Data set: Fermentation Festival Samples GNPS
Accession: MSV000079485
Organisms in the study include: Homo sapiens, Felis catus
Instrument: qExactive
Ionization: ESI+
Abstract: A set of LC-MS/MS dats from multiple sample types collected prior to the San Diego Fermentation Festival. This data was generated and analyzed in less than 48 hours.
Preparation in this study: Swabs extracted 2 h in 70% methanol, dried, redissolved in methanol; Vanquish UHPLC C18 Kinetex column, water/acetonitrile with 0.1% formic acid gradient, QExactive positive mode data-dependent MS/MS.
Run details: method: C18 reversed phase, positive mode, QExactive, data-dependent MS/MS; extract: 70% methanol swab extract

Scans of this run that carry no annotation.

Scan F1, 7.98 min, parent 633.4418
633.4426;100
615.4229;3
445.3428;12
349.1606;2
223.0930;2
211.0937;33
209.0785;2

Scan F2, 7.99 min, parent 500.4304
347.1768;5
299.0879;5
181.1223;19
163.1121;5
153.0908;65
139.1128;5
135.0805;58
121.1011;9
121.0642;5
113.0601;19
111.0806;100
109.1014;9
109.0650;21
107.0860;7

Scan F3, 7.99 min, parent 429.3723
429.3724;26
411.3614;100
393.3510;45
271.2051;28
229.1586;27
175.1115;43
159.1165;35
157.1009;27
147.1166;28
145.1009;25
133.1012;25
123.1168;26
111.1171;25
109.1014;37

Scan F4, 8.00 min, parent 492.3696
451.3558;6
363.1705;6
309.2781;92
149.0595;100
105.0338;12

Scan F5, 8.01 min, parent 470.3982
429.3721;44
411.3614;100
393.3511;29
357.3145;25
353.3194;14
271.2051;21
257.1897;14
229.1584;16
217.1584;18
203.1426;13
175.1115;26
159.1165;13
111.1170;15
109.1013;13

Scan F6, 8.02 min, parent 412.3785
239.2371;5
157.1218;4
139.1116;100
123.1171;5
121.1013;68
111.1172;6
109.1014;15

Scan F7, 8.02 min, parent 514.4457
195.1377;75
177.1273;41
159.1166;79
151.1118;47
149.1322;52
135.1164;26
133.1013;18
131.0854;9
121.1012;14
121.0650;12
113.0599;21
107.0858;18
105.0702;10
101.0600;100

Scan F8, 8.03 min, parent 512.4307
211.1325;52
193.1221;100
175.1115;90
165.1273;18
157.1011;22
151.1115;19
147.1166;26
133.1011;67
129.0547;23
125.0597;7
119.0856;10
113.0599;50
105.0701;15
101.0600;58

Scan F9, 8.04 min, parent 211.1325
211.1326;13
193.1222;44
175.1116;59
165.1273;14
157.1010;34
151.1116;20
147.1167;39
133.1011;100
129.0547;13
125.0598;13
119.0855;19
113.0599;89
105.0701;34
101.0600;67

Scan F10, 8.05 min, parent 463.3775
445.3674;34
427.3558;14
417.3685;17
403.3584;17
399.3610;12
299.0610;5
177.0907;100
165.0908;6
165.0545;5
151.0751;9
139.0753;26
137.0594;10
125.0599;5
109.1015;5

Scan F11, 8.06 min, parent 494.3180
421.2299;5
365.1669;100
309.1043;83
253.0418;37

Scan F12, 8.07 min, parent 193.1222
193.1216;55
175.1478;10
175.1121;11
157.1011;25
147.1169;35
135.1167;10
133.1010;100
119.0858;12
113.0601;6
109.0645;7
107.0858;5
105.0701;25

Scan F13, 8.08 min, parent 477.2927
365.1670;26
309.1045;84
253.0420;100

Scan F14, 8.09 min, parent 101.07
101.1077;3
101.0792;18
101.0713;100

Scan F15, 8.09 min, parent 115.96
116.1435;100
116.1071;53
116.0709;8
115.9642;35

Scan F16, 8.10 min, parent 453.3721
393.3509;54
255.2101;20
243.2103;32
241.1945;16
215.1790;26
213.1633;24
203.1790;34
201.1634;21
187.1478;16
175.1479;18
173.1323;15
137.1323;100
123.1168;39
109.1013;38

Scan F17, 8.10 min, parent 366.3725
366.3724;75
349.3454;59
331.3353;79
163.1478;51
149.1323;74
135.1167;100
128.1069;44
123.1168;50
121.1012;74
114.0915;61
111.1170;84
111.0807;40
109.1014;84
100.0760;47

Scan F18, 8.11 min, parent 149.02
149.0232;100
131.0492;3
121.0285;16
107.0859;3
105.0338;48

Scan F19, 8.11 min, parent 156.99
133.9746;22
115.9642;100

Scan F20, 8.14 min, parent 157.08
157.0837;30
133.9746;19
115.9642;100

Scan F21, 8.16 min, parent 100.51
100.9569;1
100.1123;8
100.0760;100

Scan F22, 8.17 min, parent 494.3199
421.2294;6
365.1668;100
309.1043;89
253.0419;36

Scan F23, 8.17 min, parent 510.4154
209.1168;100
191.1061;38
173.0957;5
167.1069;24
163.1114;21
149.0961;35
145.1008;15
133.1013;4
131.0856;14
121.1010;16
109.1011;6
107.0859;11

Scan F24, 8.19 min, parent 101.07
101.1074;2
101.0792;19
101.0713;100
101.0349;2

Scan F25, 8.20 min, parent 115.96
115.9562;98
105.8731;100

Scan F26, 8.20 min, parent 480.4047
445.3670;8
179.1065;23
177.0906;19
161.0959;58
143.0854;5
135.1165;4
133.1012;32
121.1014;5
111.0443;100
107.0858;11
105.0703;6

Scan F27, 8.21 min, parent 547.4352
319.2235;15
299.7195;11
291.1932;14
263.1605;68
235.1299;100
143.9699;11
119.0863;10

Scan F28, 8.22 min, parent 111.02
106.0150;93
102.9563;100

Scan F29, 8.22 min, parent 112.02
107.0133;13
104.9517;56
100.9570;100

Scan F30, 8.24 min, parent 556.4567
521.4214;18
209.1169;100
191.1065;27
167.1062;17
163.1117;15
149.0959;15
109.1014;10
101.0597;13

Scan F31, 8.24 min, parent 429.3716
429.3706;23
219.1380;9
205.1220;17
191.1065;14
189.1269;6
177.0910;11
175.1114;8
165.0907;100
163.1116;21
149.0958;7

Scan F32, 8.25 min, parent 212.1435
212.1431;100
203.1846;3
181.1007;27
171.0985;3
120.0810;29

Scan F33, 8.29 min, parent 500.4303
143.0701;62
137.1323;4
125.0597;100
123.1169;9
115.0754;8
111.1171;9
109.1013;13

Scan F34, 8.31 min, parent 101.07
101.1077;16
101.0793;15
101.0714;100
101.0348;15

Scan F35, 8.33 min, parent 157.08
157.0836;54
133.9747;18
115.9643;100

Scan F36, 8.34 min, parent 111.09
111.0919;100
106.0153;1
102.9566;3

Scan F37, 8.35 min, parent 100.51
100.9565;1
100.1124;9
100.0760;100
100.0510;1

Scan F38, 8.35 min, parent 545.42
545.4182;23
261.1456;11
233.1144;100

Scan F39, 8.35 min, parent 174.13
174.1275;100
146.0961;34
134.0963;3
132.0806;11
118.0653;6

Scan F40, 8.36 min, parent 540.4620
211.1325;50
193.1222;100
175.1116;98
165.1271;20
157.1012;21
151.1117;19
147.1166;31
133.1012;73
129.0546;27
125.0597;8
119.0857;12
113.0599;54
105.0700;17
101.0601;63

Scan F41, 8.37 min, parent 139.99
122.0714;19
116.9721;100

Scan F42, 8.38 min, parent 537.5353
299.3055;13
282.2787;100
281.2943;22

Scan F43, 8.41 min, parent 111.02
106.0155;100
102.9564;37

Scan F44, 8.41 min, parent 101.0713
101.1077;22
101.0793;15
101.0713;100
101.0349;30

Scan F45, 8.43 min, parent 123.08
123.0794;100
108.0562;3

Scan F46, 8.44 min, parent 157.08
157.0837;83
140.1184;4
133.9746;19
115.9641;100

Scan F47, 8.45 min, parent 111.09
111.0919;100
102.9564;1

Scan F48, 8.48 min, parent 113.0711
113.1076;100
113.0901;75
113.0713;91
113.0600;20

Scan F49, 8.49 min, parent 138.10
138.1023;100
121.0762;20
120.0558;2
111.0915;5
110.0714;1

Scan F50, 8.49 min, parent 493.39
493.3859;100
381.2604;87
269.1357;21

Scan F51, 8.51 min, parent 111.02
111.0919;100
111.0675;3
111.0558;2
111.0441;1
110.0715;4

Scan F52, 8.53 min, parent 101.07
101.1076;30
101.0792;13
101.0713;100
101.0349;45

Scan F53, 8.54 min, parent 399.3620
399.3608;80
381.3512;28
303.3047;12
177.1274;21
163.1480;15
163.1116;10
159.1163;11
149.1318;10
135.1165;9
123.1167;10
123.0805;16
121.1011;9
109.1012;18
109.0651;100

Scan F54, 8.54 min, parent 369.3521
369.3505;94
243.2104;19
215.1790;28
189.1633;21
175.1476;38
161.1322;75
149.1325;27
147.1165;100
135.1168;55
133.1012;25
123.1168;24
121.1011;22
109.1013;56
107.0856;18

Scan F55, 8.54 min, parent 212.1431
212.1430;100
197.1324;5
181.1008;35
171.0994;4
170.1899;2
166.9738;3
162.9601;2
120.0808;35

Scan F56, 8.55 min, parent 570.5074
279.2311;68
261.2204;21
251.2366;26
243.2109;11
233.2256;10
183.1378;100
153.1270;21
141.1275;23
135.1166;13
133.1010;5
123.1169;11
121.1012;13
109.1016;9
107.0856;4

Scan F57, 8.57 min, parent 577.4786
577.4825;100
557.4996;2
321.2389;37
228.2034;27
227.2000;39

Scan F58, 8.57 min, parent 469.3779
469.3782;100
287.1743;66
139.3531;5
104.9714;24

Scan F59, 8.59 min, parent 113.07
113.0713;100
105.9989;4

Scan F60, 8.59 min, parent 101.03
101.1077;29
101.0792;14
101.0713;100
101.0349;65

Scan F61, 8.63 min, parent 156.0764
156.0795;14
139.1230;4
139.0741;28
114.0665;27
111.0919;4
110.0715;100

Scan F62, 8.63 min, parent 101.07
101.1076;44
101.0713;100
101.0349;63

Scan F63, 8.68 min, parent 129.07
112.0952;100
111.0921;7
111.0808;6

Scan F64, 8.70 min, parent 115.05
115.1233;23
115.0949;100
115.0868;36
115.0754;26
115.0505;75

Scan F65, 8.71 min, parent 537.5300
299.3050;14
282.2786;100
281.2946;21

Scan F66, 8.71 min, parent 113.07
113.1074;100
113.0903;75
113.0837;15
113.0712;58
113.0598;14

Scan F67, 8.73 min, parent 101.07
101.1077;41
101.0792;17
101.0713;100
101.0349;59

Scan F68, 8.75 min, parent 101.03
101.1077;34
101.0792;13
101.0713;100
101.0349;82

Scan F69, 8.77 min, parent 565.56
327.3359;12
310.3096;100
309.3256;19
299.3051;13
282.2785;92
281.2940;20

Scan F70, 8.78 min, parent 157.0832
157.0836;63
139.1117;4
133.9749;14
115.9641;100
111.1165;4
111.0920;5
111.0744;6

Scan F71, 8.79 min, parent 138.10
138.1023;100
121.0761;29
120.0555;2
111.0921;8
110.0715;2

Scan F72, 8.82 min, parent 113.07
113.0713;100
111.0920;5

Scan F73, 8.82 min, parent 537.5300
299.3055;14
282.2787;100
281.2945;26

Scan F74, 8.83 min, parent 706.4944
607.3901;12
551.3278;49
510.5604;4
495.2652;100
439.2029;19

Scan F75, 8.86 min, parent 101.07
101.1076;42
101.0792;17
101.0713;100
101.0348;64

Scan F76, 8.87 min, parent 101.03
101.1077;36
101.0792;16
101.0714;100
101.0612;13
101.0349;76

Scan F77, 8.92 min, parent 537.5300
299.3049;14
282.2787;100
281.2944;22

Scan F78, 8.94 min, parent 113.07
113.1074;100
113.0904;66
113.0837;15
113.0712;46
113.0597;11

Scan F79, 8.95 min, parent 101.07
101.1076;42
101.0793;18
101.0714;100
101.0349;65

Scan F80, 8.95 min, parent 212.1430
212.1430;100
181.1011;28
170.1899;3
120.0807;28
119.0596;3

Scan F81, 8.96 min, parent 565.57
327.3367;11
310.3099;100
309.3258;23
299.3048;14
282.2787;99
281.2945;20

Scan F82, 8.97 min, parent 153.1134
153.1133;56
136.0868;27
117.9597;6
112.0872;100
111.0919;20
111.0802;6
110.0716;14
101.0119;6

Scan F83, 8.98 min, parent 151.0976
151.0977;100
134.0714;10
124.0871;17
111.0794;68
110.0716;51
109.1016;4
109.0763;9
109.0647;3
107.0859;13

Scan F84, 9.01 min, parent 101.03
101.1076;33
101.0792;13
101.0713;100
101.0349;70

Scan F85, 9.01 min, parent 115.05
115.1234;14
115.0949;100
115.0871;38
115.0756;31
115.0502;85

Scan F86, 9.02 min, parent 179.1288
179.1287;16
162.1022;6
138.1021;6
137.0821;100
136.0869;6

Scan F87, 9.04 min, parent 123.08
123.0792;100
112.4506;4
103.1925;4

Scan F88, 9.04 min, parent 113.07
113.0711;100
105.0111;3
102.9553;3

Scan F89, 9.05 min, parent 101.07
101.1076;32
101.0792;15
101.0713;100
101.0349;56

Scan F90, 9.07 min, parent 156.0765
156.0795;13
139.0739;32
114.0662;20
110.0715;100

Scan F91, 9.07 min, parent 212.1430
212.1431;100
181.1008;26
120.0810;25
119.0609;2
105.1084;2
